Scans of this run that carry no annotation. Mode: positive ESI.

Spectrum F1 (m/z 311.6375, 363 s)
M/Z|height
104.0610|22
104.1097|30
117.0714|22
125.0019|31
128.0652|20
129.0716|19
131.0894|24
132.0573|22
159.0288|22
169.9931|20
172.9666|19
175.0115|20
184.0741|100
206.0404|23
225.0448|20
228.8975|19
229.1174|20
237.9897|46
240.0994|35
248.8963|29
252.9587|25
256.0042|50
263.9137|19
267.0461|19
277.0659|30
280.1199|25
294.1083|33
295.2100|23

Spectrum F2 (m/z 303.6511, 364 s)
M/Z|height
91.0571|15
104.1077|39
125.0015|36
134.0614|14
135.1234|14
136.9381|15
139.0331|16
149.0392|14
150.0019|14
158.0404|16
162.9486|35
163.0442|15
166.0612|22
173.0686|14
180.9576|25
181.0274|30
184.0741|100
185.9261|15
191.0325|17
211.0091|15
212.2379|20
218.8867|14
219.0692|15
226.0116|14
234.9925|14
240.0987|59
255.9388|15
262.9221|14

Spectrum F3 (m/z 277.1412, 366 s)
M/Z|height
91.0574|16
93.0714|16
99.9871|10
102.0106|11
108.0181|12
110.0163|20
110.9793|10
111.0225|11
112.9927|28
119.0205|13
131.0030|100
132.0100|14
135.0170|11
143.0034|21
147.0325|32
149.0122|39
152.9495|16
156.0367|100
157.0365|10
173.0149|15
191.0226|26
194.9375|16
195.9098|13
203.0220|16
217.0394|12
227.0245|12
230.9632|12
233.0366|16

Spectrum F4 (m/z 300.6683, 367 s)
M/Z|height
104.1079|100
105.0039|20
107.0875|21
112.9924|30
132.1064|23
133.0058|19
133.1043|20
137.0061|19
160.0645|32
170.0450|22
171.0385|26
174.1412|19
177.1665|18
178.1054|25
180.9561|27
184.0748|25
190.1444|19
192.9588|22
198.9707|22
207.0787|19
230.1518|20
231.0736|21
234.1340|41
247.9021|19
258.9712|19
260.9083|23
264.0916|19
265.1036|33

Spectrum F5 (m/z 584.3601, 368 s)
M/Z|height
91.0556|11
104.1159|11
124.0789|13
146.9837|11
147.1140|14
184.0715|27
205.9577|15
283.1459|14
284.0139|14
305.1659|12
309.0250|12
367.1954|21
369.2099|18
375.2402|15
392.9622|13
425.2588|12
427.2684|12
438.3100|14
442.0009|11
444.2170|12
457.8430|15
467.2635|12
482.2623|12
503.1693|12
525.2825|100
526.2837|28
527.1302|13
527.2913|17

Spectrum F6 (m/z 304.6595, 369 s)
M/Z|height
104.1085|22
112.9909|27
118.9204|10
125.0005|45
132.0903|10
136.9321|23
154.9448|18
158.0377|11
162.9477|19
166.0658|24
167.0468|10
180.9603|19
181.0265|51
184.0732|100
185.0814|12
186.0754|10
192.9577|16
221.0841|11
224.1076|16
228.9811|10
233.0856|13
236.9853|10
240.1004|95
241.1042|24
251.0932|13
258.0394|10
266.1157|17
296.0567|14

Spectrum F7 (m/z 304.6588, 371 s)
M/Z|height
104.1081|29
112.9905|25
118.9206|21
121.0145|12
125.0035|28
131.0871|14
135.1173|20
138.9346|12
149.0395|14
180.9643|14
184.0750|100
184.1125|13
185.0769|15
192.9562|21
198.9629|13
221.0887|13
222.0218|18
233.1140|17
235.1084|13
236.9644|14
238.0831|15
239.0983|13
240.1028|54
246.0442|14
264.1109|13
269.9254|14
280.1065|15
282.9147|12

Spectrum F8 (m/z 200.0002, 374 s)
M/Z|height
96.9396|11
101.9484|17
110.9773|11
114.0933|11
114.9537|11
115.9759|11
122.9506|37
130.9687|17
131.9773|14
132.9711|14
138.9531|25
140.9624|36
142.9592|14
148.9749|33
150.9552|14
150.9736|24
156.9640|23
157.9612|14
158.9722|100
160.9745|13
160.9949|12
174.9755|29
176.9837|56
177.1479|14
192.9794|13
194.9152|11
194.9957|22
198.1195|13

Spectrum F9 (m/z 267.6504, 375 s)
M/Z|height
102.9293|13
104.1093|31
112.9958|35
121.0232|19
125.0009|42
131.0038|12
133.9749|11
135.9436|16
143.9975|10
162.9456|24
163.0188|11
167.0402|13
178.9457|11
180.9561|30
181.0255|14
184.0741|100
192.9567|23
194.9084|12
196.9503|14
198.9690|22
200.1921|13
208.0094|13
210.9698|11
215.1984|13
220.9319|13
223.9267|14
240.0347|26
241.0162|12

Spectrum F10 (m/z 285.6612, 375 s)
M/Z|height
98.1071|24
101.0781|34
104.1104|96
105.0663|30
112.9913|44
118.9241|31
143.0843|25
148.9882|25
155.9221|33
162.9451|47
163.0188|29
168.9283|28
182.9047|27
184.0739|100
191.0738|23
192.9574|30
201.9728|31
223.9118|25
226.0251|24
245.8944|28
246.9399|25
246.9879|25
253.9262|25
254.9388|37
260.9272|23
262.9673|27
270.9236|26
280.9400|24

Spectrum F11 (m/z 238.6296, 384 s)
M/Z|height
97.9967|9
102.0247|9
118.9208|37
134.9442|9
136.9320|100
144.0046|10
153.0749|12
154.9438|32
162.0065|10
163.1458|13
164.9377|9
168.9231|11
172.9562|11
174.9487|10
174.9904|11
175.9584|9
180.9576|15
181.0496|11
181.1590|10
181.9585|13
193.9689|16
195.9182|21
206.9755|11
210.9719|10
221.0472|10
228.9878|12
229.9857|16
236.9397|9

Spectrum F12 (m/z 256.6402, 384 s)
M/Z|height
93.0681|16
96.0580|14
119.0912|18
136.9323|100
143.9760|12
147.1211|16
152.9543|14
154.9427|32
162.9476|12
165.9027|14
166.9270|12
172.9536|13
174.9483|22
175.9526|15
176.9614|13
179.0415|14
180.9532|14
192.0957|16
198.9168|18
204.2531|16
210.9689|19
216.9290|21
218.9455|12
227.0975|18
234.9401|12
236.9582|15
237.9457|15
252.9512|17

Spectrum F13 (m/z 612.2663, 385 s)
M/Z|height
115.9630|9
195.9740|18
197.1374|9
208.0099|11
231.0584|9
264.0528|9
287.9581|9
336.9555|11
368.4551|10
368.9710|9
371.2276|47
372.2264|16
373.2402|9
387.0706|9
389.2299|16
414.2665|9
451.4763|10
460.8242|9
467.5387|9
483.2198|9
498.4794|10
507.2179|100
508.2237|16
509.2171|14
525.2264|53
526.2286|29
609.3322|14
610.3545|9

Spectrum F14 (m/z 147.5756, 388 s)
M/Z|height
90.9822|4
105.9617|4
106.0074|19
106.9617|4
107.0729|5
115.9708|4
119.0609|3
120.0800|6
122.0976|7
123.9652|7
124.0172|26
133.9630|5
134.0966|20
134.1144|3
135.1059|100
142.9867|3

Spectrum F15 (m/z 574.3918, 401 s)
M/Z|height
97.0711|15
131.0850|13
135.0056|18
158.9687|14
177.1242|13
184.0717|100
184.8614|13
185.0833|22
217.0183|15
257.1171|15
273.2151|17
380.2570|16
389.3236|17
391.3125|40
392.3283|14
393.3175|18
401.2109|16
441.8212|19
449.0034|17
464.4845|28
475.1954|16
475.3299|21
491.3385|16
504.8226|13
506.2052|14
509.8116|17
513.1242|13
529.2848|16

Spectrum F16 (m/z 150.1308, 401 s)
M/Z|height
120.0816|20
121.0883|4
134.0986|48
135.1056|100
136.1092|7
150.1291|13

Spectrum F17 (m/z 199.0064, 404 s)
M/Z|height
96.9388|17
114.0911|11
116.9293|15
120.9541|19
121.9972|15
122.9494|26
123.9503|17
131.9735|27
132.9736|21
134.9423|20
138.9513|47
139.9545|15
140.9617|44
148.9780|31
150.9587|18
150.9753|27
152.9604|16
153.0207|14
156.9623|46
158.9729|100
159.9738|16
160.9726|14
167.0016|16
168.9231|15
168.9645|24
174.9707|41
176.9814|49
192.9815|15

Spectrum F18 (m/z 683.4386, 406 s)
M/Z|height
121.0626|10
184.0855|11
189.0408|14
221.1379|17
237.1115|14
249.1099|15
294.7725|11
361.9328|11
362.0919|16
452.8270|14
462.8086|11
464.8188|11
477.0493|15
504.7954|10
511.9073|10
520.1624|12
522.2660|12
537.1795|11
550.7559|14
553.3090|17
554.7939|10
569.8242|12
580.7503|10
598.9816|25
623.6669|12
639.0685|16
681.2586|11
683.4379|100

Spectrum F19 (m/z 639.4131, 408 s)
M/Z|height
184.0719|15
199.1207|16
199.1516|9
223.1322|14
277.0870|10
306.7933|17
326.1821|10
335.8275|9
363.2557|10
413.2666|12
414.2664|8
428.8039|12
434.8584|10
458.0897|14
468.7917|18
473.3097|12
481.8819|8
498.8837|14
501.0998|9
504.9115|10
510.8181|8
524.2963|12
527.7881|8
529.7697|9
534.7283|15
539.2200|10
542.2698|9
639.4134|100

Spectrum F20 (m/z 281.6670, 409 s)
M/Z|height
112.9935|84
121.0166|30
125.0027|42
136.9338|55
158.0389|24
162.9526|24
163.0390|21
166.0667|21
168.9877|27
172.9638|19
175.1141|20
179.0041|20
181.1084|25
184.0754|100
190.8921|26
192.9617|23
198.8847|21
208.2170|27
222.8973|25
225.1671|20
228.9776|22
236.9834|19
240.0309|19
246.1846|25
250.9033|21
252.1216|24
265.1500|21
274.9840|21

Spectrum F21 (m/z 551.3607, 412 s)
M/Z|height
116.9616|16
117.9624|29
133.9672|17
165.1294|18
184.0743|100
185.0858|16
189.0462|14
214.1340|16
275.0798|13
278.8854|15
279.9300|13
365.0059|15
380.4312|16
387.9793|13
395.4868|18
419.8588|15
420.8172|17
424.4638|20
443.2525|13
454.9345|18
461.2573|15
464.2781|19
467.0309|23
473.1710|19
489.5177|16
503.2626|17
532.3837|21
551.3542|90

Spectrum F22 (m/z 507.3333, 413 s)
M/Z|height
95.0096|9
251.1969|10
284.8732|7
302.9296|8
304.8029|10
322.1764|9
325.2234|12
352.8735|8
359.8801|9
368.9063|10
370.8928|11
372.8731|10
386.3546|7
386.8438|9
389.7968|8
394.8582|10
403.8502|9
406.7990|8
422.8086|7
425.1566|16
433.8094|8
434.1245|9
446.8300|7
460.8245|7
468.2321|7
490.1921|7
505.3503|8
507.3268|100

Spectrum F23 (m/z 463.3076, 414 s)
M/Z|height
136.9316|13
137.0597|19
155.0683|15
163.9782|16
171.0691|24
212.0541|16
232.9227|14
241.9720|13
271.0646|15
276.8918|13
277.1402|14
277.8828|19
283.8563|15
294.3102|15
303.1443|13
304.0702|14
312.3329|16
327.0347|13
332.8838|16
337.1748|16
341.1478|14
365.9117|14
370.8593|19
389.2979|15
397.1101|16
425.1729|18
433.1919|16
463.3035|100

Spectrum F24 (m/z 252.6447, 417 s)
M/Z|height
115.9652|10
116.0016|9
118.9210|54
118.9914|8
120.9401|10
124.0257|8
135.0819|8
136.8664|10
136.9326|100
138.9370|11
144.9424|9
151.1116|11
151.9150|10
151.9543|8
153.9503|10
154.9427|32
163.0799|10
166.9169|9
168.9362|9
172.9572|21
174.9479|25
176.9610|15
179.0415|8
192.9878|12
193.9664|16
210.9710|16
212.9820|9
234.9469|8

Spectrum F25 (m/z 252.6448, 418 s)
M/Z|height
97.9947|18
118.9236|46
131.0848|16
133.9701|24
136.9314|100
137.0666|20
144.9255|17
145.9503|16
154.9428|38
162.9476|17
162.9781|18
174.9501|30
175.9605|16
178.9217|18
183.9127|25
191.9302|17
194.9083|21
199.9303|20
206.9412|19
207.0958|19
212.9737|17
213.9535|22
214.0904|18
215.9551|20
222.9657|17
230.9957|17
234.8735|16
236.9537|18

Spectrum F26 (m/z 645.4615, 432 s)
M/Z|height
104.1099|100
105.1128|22
106.1136|22
132.1036|62
133.1115|20
145.9696|17
178.1054|21
179.1099|21
182.9882|17
225.0836|18
233.0775|21
252.1376|15
263.9945|19
265.1048|17
410.8629|18
436.8860|18
460.8926|17
466.9881|22
490.0288|25
545.6954|22
551.0969|19
553.8615|20
569.1641|17
582.7375|20
599.1033|23
599.8148|16
617.0891|20
643.2864|18

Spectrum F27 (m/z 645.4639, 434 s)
M/Z|height
103.0101|13
104.1100|35
105.1092|11
132.1026|46
178.1135|35
184.0775|16
252.1441|19
267.7883|11
273.1657|18
277.2033|18
309.1931|18
384.8267|14
413.2548|17
413.2831|16
467.8059|13
474.7356|18
515.0916|12
516.3073|17
517.7825|14
539.7909|19
544.2695|17
548.8337|14
550.8170|14
559.8684|15
641.2442|12
641.3349|23
643.4837|12
645.4561|100

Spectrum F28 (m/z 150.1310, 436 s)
M/Z|height
91.0551|3
107.0750|4
119.0726|4
120.0823|22
121.0864|3
134.0978|54
135.1059|100
136.1100|12
150.1285|13

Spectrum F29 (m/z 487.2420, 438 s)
M/Z|height
122.9796|9
143.9975|10
161.0960|8
210.0736|7
212.9564|10
226.9567|8
233.0928|10
240.0811|7
256.9001|7
288.9215|9
309.1685|8
325.9344|10
338.2172|10
352.9856|10
361.8535|10
367.1968|100
367.2491|10
368.1959|13
369.1968|8
371.1917|7
385.1976|7
385.2288|11
390.8308|8
391.2243|9
403.2749|10
419.1743|9
446.2747|8
471.3161|10

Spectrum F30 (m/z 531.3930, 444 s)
M/Z|height
104.1097|17
124.0080|22
154.0046|17
157.0997|18
175.0352|16
175.9870|12
223.1025|17
266.9583|19
296.8913|12
324.9290|21
331.2097|19
335.2589|14
340.9198|15
341.0705|19
351.8907|17
378.8416|15
387.2468|17
391.8661|12
421.8717|20
423.8689|14
429.2038|14
453.1240|14
474.3105|15
475.7852|12
484.7521|15
486.8401|18
525.7876|12
531.3900|100

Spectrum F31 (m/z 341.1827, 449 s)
M/Z|height
95.0891|14
110.9771|18
117.0692|12
133.0379|14
135.0071|14
144.0643|15
145.0333|12
153.0232|33
165.0229|20
171.0299|12
179.0035|13
183.0333|12
184.0409|19
189.0681|14
191.0737|16
205.0609|31
210.0577|13
211.0644|19
223.0652|18
225.0785|20
233.0828|14
233.9076|16
250.9412|12
254.9991|13
271.1856|13
287.1447|14
321.1445|13
341.1798|100

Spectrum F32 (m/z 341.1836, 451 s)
M/Z|height
91.0583|16
93.0009|11
107.0275|12
108.9986|11
110.9761|18
119.0178|15
125.9971|11
132.9971|17
147.0101|16
153.0240|16
165.0211|20
166.0341|19
167.0404|12
171.0364|11
179.0428|15
183.0387|18
184.0439|13
191.0359|16
193.1268|10
205.0540|20
206.0591|13
220.0843|11
223.0630|25
233.0861|20
271.0972|16
274.1267|11
323.1770|13
341.1788|100

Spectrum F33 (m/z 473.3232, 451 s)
M/Z|height
105.0724|9
109.1046|11
133.0994|9
135.0031|17
155.0807|11
163.1458|15
171.1184|9
177.1134|9
183.1200|17
184.1232|10
189.1201|13
201.1258|9
209.1486|10
215.1428|16
221.1490|10
223.8849|12
261.1841|11
303.2318|21
304.2344|11
341.1786|100
342.1864|24
343.1781|12
350.0898|9
383.1766|9
391.1217|11
394.4743|10
401.4816|14
473.3163|10

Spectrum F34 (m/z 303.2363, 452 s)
M/Z|height
91.0559|32
95.0864|52
105.0717|34
107.0856|23
109.1041|51
117.0721|19
119.0868|100
121.1037|84
130.0747|44
131.0867|35
133.1019|66
134.1034|46
135.1179|77
145.1028|64
147.1164|61
149.1311|36
154.0869|22
161.1324|39
163.1518|30
171.1159|24
173.1358|33
175.1497|23
183.1170|32
184.0801|19
189.1639|41
199.1572|19
201.1270|26
207.1348|26

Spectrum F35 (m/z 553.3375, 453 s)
M/Z|height
105.0713|31
119.0872|26
121.1021|41
143.0870|29
145.1031|41
157.1013|38
159.1178|27
163.0753|26
169.1023|28
171.1184|53
182.1100|28
183.1175|32
193.0998|43
195.1188|29
196.1237|26
197.1326|40
199.1508|28
207.1179|31
208.1232|26
209.1331|50
211.1502|100
221.1304|32
223.1503|37
225.1641|49
229.0871|28
235.1496|35
237.1634|54
277.1962|32

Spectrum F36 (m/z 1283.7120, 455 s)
M/Z|height
516.3250|9
642.2167|3
651.7791|4
652.2668|8
652.4702|3
653.3423|100
654.3459|40
654.4217|10
655.3439|12
655.4321|4
656.3545|5
661.3301|4
673.5048|6
710.0161|3
900.7581|6
951.0460|5
984.7138|5
1135.0426|5
1154.9960|6
1159.7692|4
1182.8175|10
1194.3992|4
1204.5104|4

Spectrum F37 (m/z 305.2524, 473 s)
M/Z|height
91.0580|34
95.0876|32
103.0574|27
105.0704|100
107.0878|51
119.0873|74
121.1021|81
128.0674|18
131.0880|44
132.0927|24
133.1037|45
135.1184|26
143.0922|18
145.1059|21
147.1159|53
151.1481|17
157.1004|28
159.1131|18
161.0960|39
161.1335|37
162.0977|18
163.1511|27
171.1157|32
175.1127|22
177.1678|23
189.1557|18
198.9241|17
201.1662|17

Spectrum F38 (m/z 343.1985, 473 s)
M/Z|height
105.0030|11
110.9780|11
119.0222|9
131.0864|10
135.0170|11
145.1005|9
153.0275|11
161.1371|11
165.0251|22
165.0630|15
166.0297|15
172.0882|10
179.0388|10
183.0339|10
184.0395|10
186.0781|11
193.0651|10
199.1094|12
211.0639|16
215.0611|11
226.9146|10
229.0764|17
241.0811|14
244.0577|10
251.1399|11
265.1177|13
275.1043|12
343.1955|100

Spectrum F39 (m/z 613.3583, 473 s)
M/Z|height
109.1032|37
121.1039|33
149.0593|29
149.0955|33
163.1077|28
171.1171|30
196.1236|29
197.1039|26
199.1511|53
207.1216|34
209.1146|34
211.1490|53
213.1663|30
221.1444|27
222.1433|32
225.1670|35
237.1623|50
255.1054|29
263.1434|35
267.1501|31
277.1976|30
311.1780|30
319.2019|44
320.2166|29
371.2017|28
384.2030|35
553.3312|100
554.3363|55

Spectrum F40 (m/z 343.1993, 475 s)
M/Z|height
93.0700|15
109.1088|15
110.9741|23
130.0800|15
147.0825|15
165.0235|29
167.0402|16
171.0317|17
182.0713|15
183.0366|25
187.0485|15
193.0546|15
198.0158|16
201.0377|21
205.0523|26
211.0634|27
229.9042|14
245.0799|27
261.1148|16
267.0916|20
272.8695|17
281.8178|15
297.1587|18
317.1839|15
322.1297|21
325.2036|15
341.1791|14
343.1947|100

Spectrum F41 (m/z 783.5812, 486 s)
M/Z|height
271.1660|9
288.9179|9
378.9151|10
384.8419|10
385.2678|17
400.9196|8
401.2145|12
401.3062|10
403.2827|100
403.7018|8
404.2847|32
405.2798|11
406.4254|7
460.0170|7
480.3846|9
552.7799|8
571.7164|14
589.7968|10
597.7741|8
637.9017|12
639.0331|12
645.1855|6
653.6804|8
656.6247|8
675.7169|7
690.6980|9
690.7346|7
720.7682|8

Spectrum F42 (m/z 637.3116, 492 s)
M/Z|height
147.1155|6
215.1515|4
226.9530|5
237.9333|4
283.1154|5
283.2628|4
293.1379|4
295.1072|5
324.8929|4
337.0212|4
338.0358|4
353.2320|5
393.0846|14
394.0840|4
469.1137|6
500.2579|4
525.1790|29
526.1825|8
545.0583|4
555.3374|4
581.2420|100
581.8343|4
582.2469|45
582.3240|4
583.2408|8
584.2509|6
585.1898|4
637.3044|13

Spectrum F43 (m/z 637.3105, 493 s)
M/Z|height
122.0566|5
163.0188|5
223.1828|5
226.9566|6
250.1746|21
251.1809|6
252.1565|5
253.1593|5
266.1701|5
291.9229|6
337.0310|9
355.0298|5
389.3016|5
393.0895|18
395.2218|5
469.1149|5
470.1112|5
474.8437|5
525.1788|29
525.2537|5
526.1868|8
559.1665|5
572.2353|5
581.2435|100
582.2430|25
583.4294|5
584.2391|5
637.3069|22

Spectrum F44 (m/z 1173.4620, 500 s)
M/Z|height
298.1339|6
423.1481|4
431.7473|7
563.2872|4
576.0025|4
586.1728|8
587.0298|5
587.2273|100
587.3236|4
588.2333|42
588.5796|4
589.2261|4
589.2385|12
590.2368|9
591.5478|4
593.7425|4
658.3906|6
671.1053|4
834.7068|3
845.3025|5
888.2231|4
897.5833|4
987.3448|5
1032.6459|4
1034.7574|4
1069.7784|3
1110.3969|4
1169.0660|5

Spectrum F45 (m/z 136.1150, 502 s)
M/Z|height
91.0546|18
93.0722|13
102.0407|10
104.0500|13
106.0667|20
118.0661|14
120.0832|41
121.0913|100
122.0908|27
133.0860|13
134.0988|18
136.1156|38

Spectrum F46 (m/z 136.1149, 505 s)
M/Z|height
104.0530|10
106.0647|15
118.0664|14
120.0826|49
121.0909|100
122.0933|12
123.0107|7
134.0970|12
136.1138|42

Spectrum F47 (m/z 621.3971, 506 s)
M/Z|height
158.9638|63
164.9942|59
183.0746|43
211.0875|67
211.1135|50
216.9246|52
217.1533|49
226.1422|54
249.1165|71
292.2192|48
298.3543|42
351.9174|47
355.1954|43
357.1447|51
453.7180|45
457.2654|66
458.2737|64
471.2892|51
515.3075|59
520.3810|46
529.3356|45
532.2378|51
540.0253|43
551.2565|65
559.0403|52
562.3626|68
563.3456|100
565.7610|52

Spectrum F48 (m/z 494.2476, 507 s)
M/Z|height
119.0956|22
135.1152|18
140.1595|20
145.0478|16
173.1394|19
179.0416|16
213.0261|16
233.1931|16
288.9246|18
291.0362|18
304.1084|26
305.1155|28
307.2275|17
308.2453|24
310.9030|16
322.2013|19
323.0127|19
338.9165|17
357.1509|100
358.1520|34
361.1685|18
402.1641|19
405.9123|17
412.1024|16
413.1827|18
421.3284|20
447.7937|17
474.2369|25

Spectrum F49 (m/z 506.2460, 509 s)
M/Z|height
105.0731|17
119.0880|19
127.0402|18
133.1051|12
149.0051|14
171.0638|16
177.0975|12
183.1227|13
186.9713|15
192.9987|16
213.1741|13
215.1429|16
238.0624|17
251.0485|12
264.0915|15
281.1027|12
283.1156|23
329.1208|77
330.1199|27
331.2274|13
332.2287|13
356.1569|12
357.1494|100
358.1553|38
359.1487|12
360.1592|15
403.1502|16
504.3384|14

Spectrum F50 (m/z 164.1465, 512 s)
M/Z|height
91.0574|22
94.0788|13
117.0477|12
120.0825|13
125.9658|14
134.0987|100
135.1064|91
136.1088|21
138.9557|23
146.0922|12
148.1149|13
149.1206|6
150.1272|20
164.1464|15

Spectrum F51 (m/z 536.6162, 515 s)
M/Z|height
135.0031|11
178.9589|11
180.0708|11
194.9389|11
232.9256|13
237.1267|13
237.9610|11
245.8975|11
262.9156|8
267.9965|8
282.2623|16
286.9087|13
324.8858|9
332.8835|13
336.8567|13
340.8866|13
353.2433|16
359.8043|8
392.1102|12
399.7847|13
401.7807|8
405.8238|16
433.2786|11
440.7672|8
451.4690|13
491.2541|11
528.9957|8
536.6149|100

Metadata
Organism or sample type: Acropora yongei
Mass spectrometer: maXis
Material: coral tissue extract
Method: C18 UPLC, positive ESI, maXis Q-TOF
Extract: 70% methanol
Study: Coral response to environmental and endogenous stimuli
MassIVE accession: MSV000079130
